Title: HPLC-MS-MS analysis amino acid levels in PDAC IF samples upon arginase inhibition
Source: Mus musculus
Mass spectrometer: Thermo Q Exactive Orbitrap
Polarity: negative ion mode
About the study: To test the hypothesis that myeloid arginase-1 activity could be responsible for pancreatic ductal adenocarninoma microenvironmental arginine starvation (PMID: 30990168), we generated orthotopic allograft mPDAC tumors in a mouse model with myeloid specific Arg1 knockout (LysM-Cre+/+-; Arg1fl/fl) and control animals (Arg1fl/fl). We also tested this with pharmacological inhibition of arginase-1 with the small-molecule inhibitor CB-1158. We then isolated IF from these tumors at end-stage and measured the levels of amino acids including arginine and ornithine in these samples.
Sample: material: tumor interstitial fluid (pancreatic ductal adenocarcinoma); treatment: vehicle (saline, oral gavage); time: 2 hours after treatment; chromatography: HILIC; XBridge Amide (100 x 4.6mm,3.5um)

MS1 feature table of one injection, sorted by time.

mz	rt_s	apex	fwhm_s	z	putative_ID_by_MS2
61.9883	4	1.5e6	5	-
134.8948	4	1.0e6	6	-
60.0171	5	2.3e6	5	-
89.0248	7	5.6e6	6	-
61.9883	7	2.0e6	6	-
61.0180	7	1.9e6	9	-
61.0181	10	2.0e6	9	-
119.0350	11	3.5e6	15	-
60.0171	11	2.5e6	6	-
134.8948	13	1.9e6	9	-
61.9883	13	1.5e6	21	-
61.0180	14	2.0e6	9	-
65.0145	16	3.4e6	14	-
60.0171	20	2.6e6	14	1
89.0247	22	6.6e6	21	-
61.0180	25	2.0e6	23	-
89.0248	28	6.3e6	8	-
116.9287	28	9.7e5	32	-
134.8948	32	2.4e6	23	-
155.0019	32	1.2e6	26	-
88.0407	34	1.1e6	31	-
119.0350	36	3.7e6	23	-
65.0145	39	3.7e6	8	-
134.8948	42	2.1e6	37	-
61.0180	48	2.0e6	14	-
89.0247	51	6.4e6	20	-
65.0145	54	3.8e6	18	-
119.0350	55	3.6e6	38	-
155.0019	57	1.3e6	35	-
61.0180	59	2.0e6	23	-
65.0145	62	3.9e6	15	-
60.0171	66	2.6e6	40	1
61.0180	74	2.0e6	18	-
65.0145	75	3.0e6	6	-
134.8948	77	2.0e6	11	-
65.0145	80	3.5e6	12	-
60.0171	82	2.4e6	8	-
155.0019	83	1.2e6	9	-
88.0407	83	1.2e6	43	-
119.0350	85	3.5e6	28	-
128.0354	86	1.5e6	84	-	C5H6NO3-
88.0406	86	1.1e6	6	-
134.8948	92	1.9e6	18	-
89.0247	95	6.1e6	11	-
155.0019	95	1.2e6	15	-
61.0180	98	2.0e6	18	-
89.0247	101	6.1e6	15	-
61.0180	103	1.9e6	6	-
119.0350	111	3.5e6	38	-
155.0019	111	1.2e6	41	-
88.0407	111	1.2e6	25	-
60.0171	112	2.6e6	12	1
61.0180	114	2.0e6	21	-
61.0180	117	2.0e6	5	-
60.0171	120	2.5e6	12	-
134.8948	120	2.0e6	14	-
89.0247	123	6.0e6	5	-
89.0247	126	6.2e6	18	-
88.0407	126	1.1e6	17	-
89.0248	129	5.6e6	6	-
65.0145	132	3.0e6	11	-
60.0171	134	2.5e6	8	-
61.0180	134	2.0e6	29	-
134.8948	135	2.0e6	17	-
65.0145	138	3.2e6	25	-
89.0248	140	5.8e6	8	-
89.0247	143	5.9e6	20	-
88.0407	143	1.1e6	20	-
134.8948	151	2.2e6	11	-
65.0145	157	2.8e6	15	-
60.0171	158	2.5e6	8	-
89.0247	163	5.9e6	14	-
60.0171	164	2.6e6	18	-
88.0407	164	1.1e6	40	-
134.8948	174	2.7e6	23	-
89.0247	175	6.0e6	15	-
119.0350	180	3.4e6	6	-
134.8948	181	3.8e6	11	-
155.0019	181	1.3e6	15	-
128.0354	183	1.5e6	88	-	C5H6NO3-
61.0180	184	2.1e6	15	-
298.9432	189	1.1e6	11	1
353.2131	189	9.5e5	14	1
165.0409	191	2.6e6	5	1
250.1450	192	2.2e6	9	1
239.0598	194	6.3e6	12	-
165.0410	194	5.0e6	9	1
313.0787	194	3.7e6	12	-
465.3049	194	3.2e6	8	1
421.2270	194	1.6e6	10	1
136.8918	194	1.6e6	33	-
321.2109	194	1.5e6	10	1
223.0285	194	1.1e6	12	-
395.2455	194	1.1e6	18	1
158.9392	194	9.1e5	30	-
293.1794	195	8.8e6	20	1
337.2059	195	1.2e6	17	-
231.1755	195	1.0e6	18	-
105.9604	197	1.3e6	9	-
134.8948	198	5.2e6	16	-
119.0350	198	3.8e6	22	1
279.1638	198	2.3e6	20	-
61.0180	199	2.9e6	22	-
339.2332	199	1.0e6	10	1
60.0171	201	5.0e6	19	-
309.1743	204	4.6e6	17	1
417.5605	204	9.6e5	14	-
265.1480	205	4.9e7	16	1
325.1846	205	3.3e7	14	1
339.2004	205	1.1e7	19	1
417.3520	205	5.3e6	18	-
445.3539	205	5.3e6	13	1
353.2006	205	2.8e6	14	1
473.3844	205	2.5e6	13	1
417.6479	205	1.5e6	7	1
421.3096	205	1.2e6	17	1
417.3685	205	1.2e6	15	-
319.2316	207	4.8e7	13	1
311.1688	207	4.4e7	11	1
297.1532	207	2.2e7	10	1
413.3810	207	1.2e6	7	-
417.3226	208	1.1e9	15	1
291.2000	208	3.0e8	11	1
305.2158	208	1.7e8	11	1
400.3075	208	3.2e7	15	1
79.9567	208	9.2e6	10	-
403.3073	208	8.1e6	14	1
104.3324	208	2.5e6	11	-
417.0009	208	2.3e6	12	-
417.0924	208	1.8e6	14	1
417.5469	208	1.6e6	10	-
199.0073	208	1.3e6	12	-
307.1956	208	1.2e6	22	-
321.1745	208	1.2e6	10	-
397.2270	208	1.1e6	11	-
415.3075	209	4.6e6	15	1
434.2667	209	2.8e6	11	1
374.2461	209	1.8e6	12	1
283.1106	209	1.1e6	12	-
205.1599	209	9.6e5	32	-
277.1845	211	3.8e8	11	1
389.2914	211	1.5e8	14	1
393.2782	211	1.3e8	21	1
372.2764	211	3.6e6	12	1
321.0443	211	2.7e6	12	1
116.9286	211	2.4e6	21	-
252.0735	211	1.3e6	10	-
188.9865	212	2.2e7	11	1
473.2183	212	1.7e7	12	1
431.3021	212	7.5e6	11	1
331.2646	212	4.0e6	10	1
367.2438	212	3.1e6	16	-
407.2573	212	2.6e6	15	1
417.3603	212	2.1e6	18	-
311.2958	212	1.4e6	11	1
289.1844	212	1.3e6	12	1
275.1687	212	1.3e6	14	-
61.9881	212	1.2e6	11	-
410.2219	212	9.3e5	17	-
327.2333	213	1.3e7	11	1
329.2488	213	3.1e6	10	1
433.3175	213	3.1e6	11	1
79.9554	213	1.6e6	5	-
309.2800	213	1.3e6	12	1
187.0071	213	1.0e6	12	-
283.2643	215	8.3e7	14	1
303.2332	215	6.5e7	12	1
253.0178	215	3.8e6	11	1
305.2487	215	3.5e6	12	1
307.2642	215	2.1e6	11	1
281.2487	216	6.0e7	14	1
172.9916	216	5.4e7	12	1
365.2470	216	9.1e6	18	1
449.1737	216	3.7e6	14	1
445.2003	216	2.7e6	11	1
128.0354	216	2.0e6	41	-	C5H6NO3-
409.2737	216	1.9e6	12	1
445.1870	216	1.6e6	12	1
467.3155	216	1.4e6	11	1
491.3596	216	9.7e5	11	1
279.2331	218	1.0e8	12	1
421.1557	218	6.0e6	10	1
267.2332	218	1.6e6	12	-
269.2486	218	1.3e6	15	1
252.0098	218	9.3e5	12	-
255.2331	219	1.5e8	12	1
277.2173	219	1.0e7	12	1
153.0195	219	1.5e6	14	1
301.2177	219	9.5e5	14	1
61.9883	220	1.4e6	10	-
315.2545	220	1.3e6	14	1
253.2176	222	2.6e7	11	1
241.2175	222	3.0e6	11	1
353.2106	222	1.1e6	12	1
212.0025	223	5.6e6	10	1
251.2018	223	1.6e6	11	1
239.2017	223	1.3e6	10	1
242.0131	223	9.3e5	8	-
227.2019	225	1.0e7	8	1
271.2279	225	2.4e6	13	1
249.1863	225	1.8e6	10	1
343.2285	225	1.8e6	10	1
319.2283	226	1.2e7	9	1
89.0247	226	6.4e6	15	-
225.1862	226	4.7e6	9	1
144.0456	227	1.1e7	9	1
119.0350	227	3.6e6	27	-
223.1705	227	3.3e6	10	1
61.0180	227	2.6e6	44	-
121.0296	229	1.7e6	22	1
299.2594	229	1.0e6	12	1
199.1705	230	1.8e6	12	1
295.2281	232	4.5e6	15	1
297.2437	232	1.6e6	17	1
401.0414	232	1.3e6	12	1
269.2124	232	1.1e6	19	1
197.1549	235	1.1e6	19	1
60.0171	236	4.7e6	10	-
267.1967	236	1.1e6	10	1
89.0247	238	6.7e6	9	-
112.9857	238	2.6e6	10	1
279.1969	239	6.5e6	9	1
60.0171	239	4.6e6	29	-
195.1392	239	1.8e6	10	1
241.1811	241	4.6e6	9	1
119.0351	241	3.8e6	16	-
146.9085	241	1.6e6	10	-
116.0718	241	1.6e6	22	-	C5H10NO2-
155.8743	241	1.2e6	9	-
239.1654	242	7.3e6	7	1
125.9001	242	1.4e6	23	-
123.9022	244	2.6e6	26	-
128.0354	245	1.8e6	29	-
236.0786	245	1.5e6	7	1
157.1235	245	1.0e6	8	1
169.1236	245	9.8e5	8	1
385.2003	246	3.1e7	7	1
213.1498	246	2.2e6	7	1
215.1654	246	1.1e6	7	1
165.0923	248	1.8e6	8	1
214.9883	248	1.6e6	13	1
239.0328	248	1.5e6	14	1
351.2183	248	1.4e6	8	1
187.1341	248	9.1e5	8	1
89.0247	251	1.1e7	23	-
217.0032	252	5.4e6	23	1
119.0350	253	3.9e6	14	-
61.9883	255	2.6e6	6	-
116.0718	255	1.7e6	116	-	C5H10NO2-
61.0180	256	2.3e6	11	-
61.9883	258	4.7e6	10	-
89.0247	259	1.1e7	17	-
146.9085	262	1.0e6	26	-
119.0350	263	3.8e6	26	-
126.9051	265	1.1e7	43	-
60.0172	265	3.6e6	7	-
88.0407	265	1.4e6	102	-
89.0247	266	1.1e7	19	-
130.0874	266	2.9e6	204	-
65.0145	268	3.3e6	25	-
61.0180	268	2.4e6	17	-
60.0171	269	3.9e6	23	-
134.8948	272	2.7e6	7	-
129.0558	276	3.1e6	38	1
224.8036	276	9.1e5	29	-
61.9883	278	6.6e6	26	-
65.0145	281	2.7e6	10	-
134.8948	282	4.9e6	10	-
89.0247	284	8.4e6	45	-
254.9818	284	4.1e6	19	1
146.9661	284	2.7e6	58	-
209.9492	287	2.5e6	17	1
61.9883	290	7.3e6	15	-
61.0180	291	2.5e6	20	-
119.0350	294	3.7e6	10	-
60.0171	294	3.6e6	10	-
134.8948	295	7.2e6	13	-
132.8680	295	8.8e5	55	-
136.8919	297	2.4e6	39	-
60.0172	300	3.5e6	6	-
119.0350	303	3.6e6	43	-
61.0180	304	2.4e6	7	-
134.8948	307	6.9e6	15	-
236.0049	307	5.2e6	34	1
155.0019	307	1.3e6	20	-
60.0172	308	3.3e6	7	-
65.0145	308	3.2e6	27	-
134.8948	314	6.3e6	7	-
61.9883	316	8.6e6	25	-
155.0019	316	2.5e6	6	1
128.0355	316	1.9e6	56	-	C5H6NO3-
119.9470	316	1.1e6	10	-
135.9210	316	1.1e6	10	-
108.9020	317	1.6e6	7	-
132.9466	317	1.5e6	7	-
116.9726	317	1.3e6	9	-
110.8991	317	1.2e6	7	-
208.9860	319	1.6e7	9	1
233.0304	319	8.2e6	10	1
129.0195	319	5.0e6	10	1
116.9286	319	3.5e6	7	-
416.0225	320	2.0e6	17	1
129.0558	322	3.7e7	6	1
248.0801	322	3.8e6	6	-
239.1654	322	3.5e6	6	-
165.0922	322	2.9e6	7	1
241.1810	322	2.4e6	6	1
236.0785	322	2.3e6	6	-
265.0750	322	2.0e6	6	1
185.1185	322	1.6e6	7	1
215.1653	322	1.2e6	7	1
192.0827	322	1.1e6	7	-
303.0724	322	9.7e5	6	-
385.2001	323	4.5e7	6	1
351.2182	323	4.1e6	7	1
187.1341	323	2.7e6	6	1
213.1498	323	2.6e6	6	1
188.9517	323	1.5e6	6	-
202.0511	323	1.4e6	6	-
297.1346	323	1.1e6	6	1
357.1559	323	1.0e6	6	1
171.1029	326	1.0e6	11	1
135.0123	327	1.1e7	9	1
60.0171	327	3.9e6	35	-
133.9919	327	3.2e6	8	1
61.0180	327	2.4e6	32	-
285.1821	329	8.5e6	9	1
60.0171	329	3.5e6	6	-
261.1376	330	9.3e6	7	1
89.0247	330	5.7e6	6	-
115.0401	334	5.2e6	13	1
149.0609	336	2.2e6	13	1
289.0566	336	1.2e6	12	1
374.2221	337	4.3e6	10	1
65.0145	337	2.9e6	16	-
242.1763	337	2.0e6	10	1
135.0453	339	7.6e6	13	1
61.0180	339	2.3e6	19	-
125.0358	340	4.1e6	12	1
188.0719	340	2.1e6	13	1
89.0247	345	6.3e6	12	-
155.0019	345	1.0e6	10	-
159.1028	346	1.9e6	12	1
383.2444	348	8.8e5	13	1
119.0350	350	3.4e6	12	-
480.3100	353	1.0e6	7	1
487.3059	355	6.1e6	10	1
80.9171	355	1.2e6	7	-
78.9191	355	1.1e6	7	-
60.0172	357	3.6e6	7	-
80.9171	359	3.6e6	4	-
277.0599	360	4.1e6	10	1
121.0296	360	2.8e6	12	1
241.0831	360	1.9e6	9	1
128.0354	360	1.8e6	39	-	C5H6NO3-
301.1043	360	1.4e6	9	1
88.0407	362	1.2e6	53	-
321.0095	363	3.2e6	10	1
111.0200	366	6.3e7	12	1
80.9171	368	1.2e7	13	-
78.9191	368	1.1e7	10	-
252.9354	369	7.7e6	12	1
465.1665	375	1.6e7	7	1
134.8948	375	2.0e6	6	-
261.0439	375	9.8e5	6	-
306.9937	376	1.7e6	7	1
155.0019	376	1.5e6	27	1
206.0824	376	8.9e5	7	1
89.0247	378	1.2e7	24	-
263.0440	378	9.2e6	7	1
119.0350	378	4.2e6	27	-
227.0674	378	1.8e6	9	1
393.2781	378	1.3e6	14	1
287.0885	378	1.1e6	9	1
87.0090	381	1.6e6	4	-
117.0558	385	2.0e7	9	1
291.0722	385	1.5e6	10	1
172.0981	385	1.1e6	9	1
178.0511	386	6.5e6	7	1
61.9883	386	3.5e6	9	-
131.0714	386	2.8e6	7	1
87.0090	388	4.2e7	7	1
89.0247	388	1.6e7	9	-
210.9830	388	9.4e6	33	-
261.0252	389	9.7e6	12	1
99.0087	389	4.6e6	7	1
111.0088	391	2.7e6	7	-
85.0299	391	1.3e6	9	1
208.9859	392	2.9e7	33	1
142.9987	392	2.0e7	27	1
173.0093	392	1.6e7	20	1
279.0358	392	5.8e6	10	1
60.0171	392	3.8e6	39	1
61.0180	392	2.3e6	45	-
191.0199	392	1.8e6	29	1
278.0518	392	1.1e6	10	1
226.0125	393	6.3e6	19	1
129.0195	393	5.5e6	22	1
112.9881	393	1.5e6	17	1
88.0407	393	1.4e6	46	-
